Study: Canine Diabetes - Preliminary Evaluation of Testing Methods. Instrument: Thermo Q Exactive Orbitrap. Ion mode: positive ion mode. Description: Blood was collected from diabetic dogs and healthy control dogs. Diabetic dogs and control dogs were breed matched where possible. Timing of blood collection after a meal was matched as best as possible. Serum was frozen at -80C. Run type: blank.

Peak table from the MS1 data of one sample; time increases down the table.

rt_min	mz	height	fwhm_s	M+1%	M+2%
14.19	318.063	1.3e5	2	-	-
14.19	92.006	8.5e4	1	-	-
14.19	84.058	8.0e4	1	-	-
14.19	219.607	7.9e4	2	-	-
14.20	101.012	6.3e4	3	-	-
14.20	70.991	1.6e5	6	-	-
14.20	704.577	1.2e5	98	-	-
14.20	82.022	6.9e4	2	-	-
14.20	92.006	7.9e4	1	-	-
14.21	213.184	2.0e5	4	9	-
14.21	343.284	1.8e5	89	-	-
14.21	111.142	1.1e5	2	-	-
14.21	112.050	1.1e5	20	-	-
14.21	84.058	9.5e4	4	-	-
14.22	126.103	1.4e5	3	-	-
14.22	140.082	1.1e5	1	-	-
14.22	110.897	7.5e4	6	-	-
14.23	92.503	2.8e5	10	-	-
14.23	103.086	2.2e5	2	-	-
14.23	546.399	7.7e4	4	21	-
14.23	86.079	7.4e4	2	-	-
14.23	420.249	2.7e5	81	-	-
14.23	228.268	2.0e5	4	17	-
14.24	111.054	1.6e5	2	-	-
14.24	103.050	2.4e5	895	-	-
14.24	115.086	6.0e4	2	-	-
14.25	283.262	1.7e5	2	26	-
14.25	128.118	1.6e5	4	-	-
14.25	102.066	9.1e4	18	-	-
14.25	87.092	8.3e4	3	-	-
14.26	110.990	2.9e5	32	-	-
14.26	92.006	1.0e5	3	-	-
14.26	91.005	1.2e5	7	-	-
14.26	70.991	1.8e5	5	-	-
14.27	163.075	7.6e4	2	-	-
14.27	227.015	7.7e4	22	-	-
14.27	101.011	6.3e4	2	-	-
14.27	111.985	9.0e4	12	-	-
14.27	145.954	8.8e4	80	-	-
14.28	139.075	1.0e5	3	-	-
14.28	112.087	7.8e4	4	-	-
14.28	251.200	3.4e5	2	20	-
14.28	81.045	1.5e5	46	-	-
14.28	278.269	7.0e4	2	-	-
14.28	113.070	2.5e5	1	-	-
14.28	261.242	2.2e5	2	14	-
14.28	274.216	7.9e4	2	-	-
14.29	283.224	1.2e5	3	-	-
14.29	137.059	7.3e4	2	-	-
14.29	91.008	2.8e5	2	-	-
14.29	111.987	1.1e5	86	-	-
14.29	502.373	1.0e5	4	33	-
14.29	92.006	8.8e4	2	-	-
14.30	92.006	1.1e5	1	-	-
14.30	128.082	8.4e4	1	-	-
14.31	295.226	7.1e4	4	-	-
14.31	253.216	6.0e4	4	-	-
14.31	70.991	1.5e5	2	-	-
14.33	269.247	2.3e5	3	18	-
14.33	429.372	2.3e5	39	-	-
14.33	135.066	8.8e4	6	-	-
14.33	92.006	7.1e4	1	-	-
14.33	136.087	8.6e4	27	-	-
14.34	283.262	1.4e5	3	-	-
14.35	111.053	1.6e5	3	-	-
14.35	128.118	1.1e5	3	-	-
14.35	92.006	9.8e4	1	-	-
14.35	84.058	9.3e4	4	-	-
14.35	195.174	6.8e4	3	-	-
14.35	463.302	6.7e4	4	-	-
14.35	458.347	2.0e5	4	32	-
14.36	130.533	9.5e4	23	-	-
14.36	92.006	9.6e4	7	-	-
14.36	165.091	7.2e4	12	-	-
14.37	110.897	7.9e4	2	-	-
14.37	91.008	2.8e5	5	-	-
14.38	70.991	1.5e5	5	-	-
14.38	111.054	1.0e5	2	-	-
14.38	114.518	8.7e4	3	-	-
14.39	430.375	7.9e4	31	-	-
14.39	96.055	6.2e4	2	-	-
14.40	87.092	8.1e4	2	-	-
14.40	328.320	2.1e5	2	27	-
14.40	90.008	6.4e4	9	-	-
14.41	113.071	3.6e5	2	-	-
14.41	310.309	1.6e5	3	22	-
14.41	140.082	1.4e5	2	-	-
14.41	658.509	9.5e4	2	39	-
14.41	108.068	6.5e4	1	-	-
14.41	91.008	3.0e5	2	-	-
14.41	419.277	1.3e5	3	36	-
14.41	91.005	1.2e5	2	-	-
14.41	434.259	8.4e4	22	-	-
14.41	766.575	7.0e4	11	-	-
14.41	152.046	6.3e4	3	-	-
14.42	84.058	8.1e4	3	-	-
14.42	397.294	6.4e4	4	-	-
14.42	414.320	2.8e5	3	26	-
14.42	110.899	9.0e4	2	-	-
14.44	103.086	3.0e5	1	-	-
14.44	265.252	6.2e4	2	-	-
14.45	99.014	1.0e5	17	-	-
14.45	111.142	1.3e5	3	-	-
14.45	91.008	2.9e5	4	-	-
14.45	110.897	1.3e5	3	-	-
14.45	134.032	1.0e5	10	-	-
14.46	84.058	8.7e4	3	-	-
14.47	227.200	1.6e5	5	-	-
14.47	352.289	9.7e4	35	-	-
14.47	408.249	7.8e4	9	-	-
14.47	128.118	1.6e5	1	-	-
14.47	140.082	1.6e5	1	-	-
14.47	128.082	1.2e5	2	-	-
14.47	221.153	6.1e4	2	-	-
14.48	431.257	6.8e4	3	-	-
14.48	81.045	1.9e5	8	-	-
14.48	614.483	1.3e5	4	-	-
14.48	452.240	7.8e4	3	-	-
14.49	370.294	2.6e5	3	25	-
14.49	421.247	1.4e5	39	-	-
14.49	375.249	1.3e5	3	-	-
14.49	227.127	7.9e4	3	-	-
14.50	84.058	8.2e4	1	-	-
14.50	512.415	8.7e4	2	32	-
14.50	92.503	2.6e5	10	-	-
14.51	92.006	8.4e4	2	-	-
14.51	328.320	1.6e5	3	23	-
14.51	310.309	1.5e5	3	21	-
14.51	114.517	7.5e4	10	-	-
14.52	273.184	6.7e4	2	-	-
14.52	766.575	7.6e4	4	-	-
14.52	262.143	3.3e5	2	17	-
14.52	420.746	2.4e5	98	27	-
14.52	483.408	1.3e5	7	-	-
14.52	230.005	6.4e4	10	-	-
14.53	91.008	2.6e5	2	-	-
14.53	111.142	1.0e5	2	-	-
14.53	336.310	6.1e4	4	-	-
14.54	111.985	8.5e4	12	-	-
14.54	319.283	7.3e4	3	-	-
14.54	111.144	8.1e4	2	-	-
14.54	81.520	3.8e5	1	-	-
14.54	91.008	2.9e5	2	-	-
14.54	92.503	2.2e5	1	-	-
14.54	570.456	1.5e5	6	43	-
14.55	84.058	9.3e4	2	-	-
14.55	77.500	6.5e4	6	-	-
14.55	110.899	7.1e4	2	-	-
14.55	177.113	8.6e4	25	-	-
14.55	408.747	7.9e4	20	-	-
14.56	468.389	1.6e5	2	32	-
14.56	221.153	9.9e4	3	-	-
14.57	81.520	4.3e5	3	-	-
14.57	91.008	3.3e5	1	-	-
14.57	92.006	8.6e4	3	-	-
14.57	283.262	3.4e5	3	23	-
14.57	103.086	3.2e5	1	-	-
14.57	87.092	7.7e4	2	-	-
14.57	101.034	6.8e4	2	-	-
14.58	339.158	6.6e4	3	-	-
14.59	365.135	3.2e5	7	18	-
14.59	360.180	1.6e5	6	21	-
14.59	444.337	6.0e4	4	-	-
14.59	113.071	3.7e5	2	-	-
14.59	343.153	2.9e5	7	22	-
14.59	140.082	1.7e5	2	-	-
14.59	128.118	1.6e5	2	-	-
14.59	126.103	1.5e5	4	-	-
14.59	151.097	6.8e4	6	-	-
14.59	108.068	6.3e4	2	-	-
14.60	91.008	2.8e5	2	-	-
14.60	101.011	6.3e4	3	-	-
14.60	297.241	8.8e4	3	-	-
14.60	111.142	7.6e4	3	-	-
14.61	70.991	1.6e5	21	-	-
14.61	102.091	1.1e5	138	-	-
14.61	299.257	9.4e4	3	-	-
14.61	526.430	3.1e5	5	33	-
14.61	84.058	9.3e4	4	-	-
14.62	74.060	3.8e5	16	-	-
14.62	403.247	1.7e5	8	35	-
14.62	443.240	7.6e4	6	-	-
14.63	81.520	4.0e5	12	-	-
14.63	524.370	1.1e5	18	-	-
14.63	378.329	6.2e4	7	-	-
14.63	88.509	6.1e4	4	-	-
14.64	102.066	8.6e4	19	-	-
14.64	429.318	8.8e4	2	-	-
14.64	424.362	2.5e5	3	26	-
14.64	111.054	1.7e5	2	-	-
14.65	407.747	1.7e5	61	-	-
14.65	92.006	1.3e5	5	-	-
14.66	91.008	2.5e5	1	-	-
14.66	153.113	7.0e4	3	-	-
14.66	114.517	7.0e4	4	-	-
14.67	299.257	9.2e4	6	-	-
14.67	112.048	1.1e5	23	-	-
14.67	101.034	9.8e4	1	-	-
14.67	165.983	6.2e4	5	-	-
14.67	92.006	8.0e4	3	-	-
14.68	138.066	6.1e4	6	-	-
14.68	98.961	6.1e4	13	-	-
14.69	109.022	3.8e5	2	-	-
14.69	487.359	1.3e5	6	31	-
14.69	197.190	6.8e4	3	-	-
14.69	91.008	2.9e5	2	-	-
14.69	465.378	7.8e4	5	-	-
14.69	84.058	8.9e4	1	-	-
14.70	91.005	9.3e4	2	-	-
14.70	110.896	6.8e4	1	-	-
14.70	83.040	6.3e4	28	-	-
14.70	241.216	7.9e4	6	-	-
14.70	103.086	3.8e5	3	-	-
14.70	111.142	9.3e4	1	-	-
14.71	275.257	1.6e5	2	-	-
14.71	87.092	1.3e5	1	-	-
14.71	190.050	9.8e4	3	-	-
14.71	313.142	3.5e5	2	23	-
14.71	209.069	3.0e5	2	25	-
14.71	92.503	2.6e5	15	-	-
14.71	301.140	1.0e5	2	-	-
14.71	283.263	8.3e4	3	-	-
14.71	334.303	6.8e4	7	-	-
14.71	91.054	6.0e4	2	-	-
14.71	229.582	3.6e5	2	31	-
14.71	297.240	1.2e5	3	12	-
14.71	208.069	7.0e4	2	-	-
14.72	210.066	1.2e5	2	27	-
14.72	84.058	1.0e5	3	-	-
14.72	230.580	1.4e5	3	32	-
14.72	92.006	1.1e5	1	-	-
14.73	385.291	2.2e5	2	20	-
14.73	363.309	1.6e5	2	-	-
14.73	114.517	7.6e4	8	-	-
14.74	380.336	4.1e5	3	27	-
14.74	228.232	2.1e5	4	18	-
14.74	434.258	7.5e4	6	-	-
14.74	228.268	6.7e4	2	-	-
14.74	831.571	3.5e5	54	-	-
14.74	92.006	8.8e4	2	-	-
14.74	357.301	6.3e4	1	-	-
14.75	361.166	1.1e5	55	-	-
14.76	91.008	2.9e5	4	-	-
14.77	443.333	3.3e5	7	25	-
14.77	421.351	1.5e5	6	23	-
14.77	766.578	7.4e4	13	-	-
14.77	114.518	9.3e4	2	-	-
14.78	570.456	8.0e4	5	43	-
14.78	650.462	6.5e4	10	28	-
14.79	92.006	9.8e4	3	-	-
14.79	796.582	7.2e4	2	24	-
14.79	256.299	3.4e5	8	19	-
14.79	123.080	1.1e5	1	-	-
14.80	289.273	6.8e4	7	-	-
14.80	319.283	2.9e5	2	25	-
14.80	138.541	6.9e4	4	-	-
14.81	341.265	3.2e5	2	-	-
14.81	91.008	2.7e5	2	-	-
14.81	190.071	1.3e5	2	-	-
14.81	223.063	1.5e5	3	-	-
14.81	371.100	9.4e4	3	-	-
14.81	297.081	8.8e4	2	33	-
14.81	485.112	2.0e5	2	40	29
14.81	149.045	8.0e4	2	-	-
14.82	480.156	3.9e5	3	47	29
14.83	87.092	1.2e5	2	-	-
14.83	92.503	2.4e5	3	-	-
14.83	112.050	1.1e5	6	-	-
14.83	111.142	7.4e4	1	-	-
14.83	110.897	6.1e4	3	-	-
14.84	400.311	1.1e5	7	-	-
14.85	99.055	4.1e5	5	-	-
14.85	377.325	3.8e5	5	-	-
14.85	526.431	1.0e5	7	32	-
14.85	299.257	6.6e4	4	-	-
14.85	103.086	4.2e5	2	-	-
14.85	128.118	3.2e5	2	-	-
14.85	91.008	2.9e5	5	-	-
14.85	140.082	2.8e5	1	-	-
14.85	92.503	2.1e5	1	-	-
14.85	112.087	1.4e5	3	-	-
14.85	108.068	1.2e5	1	-	-
14.85	101.034	1.2e5	1	-	-
14.85	123.079	1.0e5	1	-	-
14.85	142.097	9.0e4	4	-	-
14.85	156.077	6.3e4	3	-	-
14.85	99.092	6.2e4	1	-	-
14.85	90.526	3.6e5	8	-	-
14.86	81.520	3.3e5	7	-	-
14.86	286.310	3.1e5	4	23	-
14.86	378.329	8.1e4	6	-	-
14.86	114.517	6.7e4	4	-	-
14.87	126.103	2.4e5	2	-	-
14.87	153.113	8.6e4	2	-	-
14.87	433.257	1.3e5	39	-	-
14.88	92.503	2.3e5	3	-	-
14.88	115.086	7.6e4	6	-	-
14.88	115.050	7.2e4	6	-	-
14.88	114.518	6.5e4	2	-	-
14.88	89.008	4.1e5	1	-	-
14.88	92.006	9.8e4	7	-	-
14.89	96.055	6.2e4	4	-	-
14.89	81.045	2.3e5	17	-	-
14.89	431.756	8.0e4	7	-	-
14.91	275.257	2.0e5	2	-	-
14.91	406.748	7.0e4	1	-	-
14.91	431.257	6.3e4	5	-	-
14.92	151.097	1.3e5	18	-	-
14.92	297.240	1.1e5	3	-	-
14.92	119.082	9.4e4	13	-	-
14.92	110.898	6.6e4	1	-	-
14.92	114.518	6.5e4	1	-	-
14.92	111.142	6.0e4	1	-	-
14.92	333.299	4.3e5	6	20	-
14.92	70.991	1.4e5	11	-	-
14.92	71.085	8.6e4	1	-	-
14.93	355.281	4.3e5	6	23	-
14.93	89.008	4.2e5	3	-	-
14.93	91.008	2.9e5	2	-	-
14.93	794.604	6.2e4	3	71	-
14.94	133.076	8.8e4	13	-	-
14.94	575.579	7.3e4	2	-	-
14.95	92.006	1.2e5	3	-	-
14.95	98.515	9.9e4	3	-	-
14.95	78.999	9.1e4	8	-	-
14.95	109.022	3.0e5	3	-	-
14.95	71.085	2.7e5	1	-	-
14.95	91.008	2.7e5	2	-	-
14.95	83.080	1.3e5	2	-	-
14.95	838.625	8.7e4	12	-	-
14.95	77.500	6.3e4	1	-	-
14.95	92.503	2.3e5	4	-	-
14.95	141.091	7.6e4	2	-	-
14.96	84.058	2.2e5	2	-	-
14.96	574.575	1.7e5	3	-	-
14.96	99.013	9.3e4	1	-	-
14.96	122.022	7.6e4	1	-	-
14.96	121.023	4.3e5	8	-	-
14.96	108.518	2.4e5	22	-	-
14.96	304.298	2.3e5	2	-	-
14.96	101.034	7.9e4	2	-	-
14.96	299.256	1.9e5	3	-	-
14.96	434.258	8.1e4	3	-	-
14.96	112.087	1.2e5	2	-	-
14.96	71.083	9.3e4	2	-	-
14.96	184.018	7.1e4	3	-	-
14.97	140.081	2.1e5	2	-	-
14.97	111.987	1.0e5	5	-	-
14.97	123.079	9.4e4	1	-	-
14.97	371.357	7.1e4	2	-	-
14.97	71.085	3.6e5	1	-	-
14.97	81.045	3.5e5	6	-	-
14.97	98.071	1.1e5	1	-	-
14.97	86.079	8.9e4	3	-	-
14.97	408.247	7.4e4	2	-	-
14.97	74.060	3.9e5	12	-	-
14.97	81.520	2.9e5	2	-	-
14.97	242.677	2.4e5	2	-	-
14.97	241.884	1.9e5	2	-	-
14.97	766.575	1.1e5	8	-	-
14.98	284.910	1.8e5	204	-	-
14.98	160.983	1.3e5	1	-	-
14.98	109.515	1.2e5	3	-	-
14.98	184.485	8.1e4	3	-	-
14.98	87.092	1.7e5	1	-	-
14.99	109.022	3.5e5	12	-	-
14.99	93.503	1.0e5	3	-	-
14.99	76.039	7.0e4	1	-	-
14.99	110.990	2.6e5	17	-	-
14.99	92.503	2.4e5	2	-	-
14.99	70.991	1.6e5	3	-	-
14.99	92.005	9.0e4	2	-	-
14.99	114.518	7.6e4	1	-	-
14.99	439.382	6.8e4	3	-	-
15.00	140.082	2.1e5	5	-	-
15.00	163.097	9.3e4	1	-	-
15.00	120.527	8.8e4	4	-	-
15.00	434.258	8.2e4	3	-	-
15.00	138.066	6.6e4	2	-	-
15.00	922.856	6.4e4	4	-	-
15.00	729.588	6.1e4	1	-	-
15.00	87.092	1.9e5	2	-	-
15.00	83.080	1.3e5	5	-	-
15.01	100.011	1.4e5	134	-	-
15.01	408.745	1.2e5	2	-	-
15.01	116.524	7.4e4	2	-	-
15.01	111.541	7.1e4	1	-	-
15.01	255.231	6.7e4	7	-	-
15.01	83.041	1.1e5	4	-	-
15.01	86.079	9.5e4	1	-	-
15.01	108.068	8.1e4	2	-	-
15.01	242.178	3.2e5	2	-	-
15.01	110.023	3.1e5	90	-	-
15.01	70.991	1.7e5	4	-	-
15.01	92.006	8.8e4	2	-	-
15.01	153.993	7.1e4	2	-	-
15.01	149.988	6.0e4	2	-	-
15.02	89.008	4.3e5	3	-	-
15.02	81.520	2.2e5	1	-	-
15.02	734.563	9.5e4	3	22	-
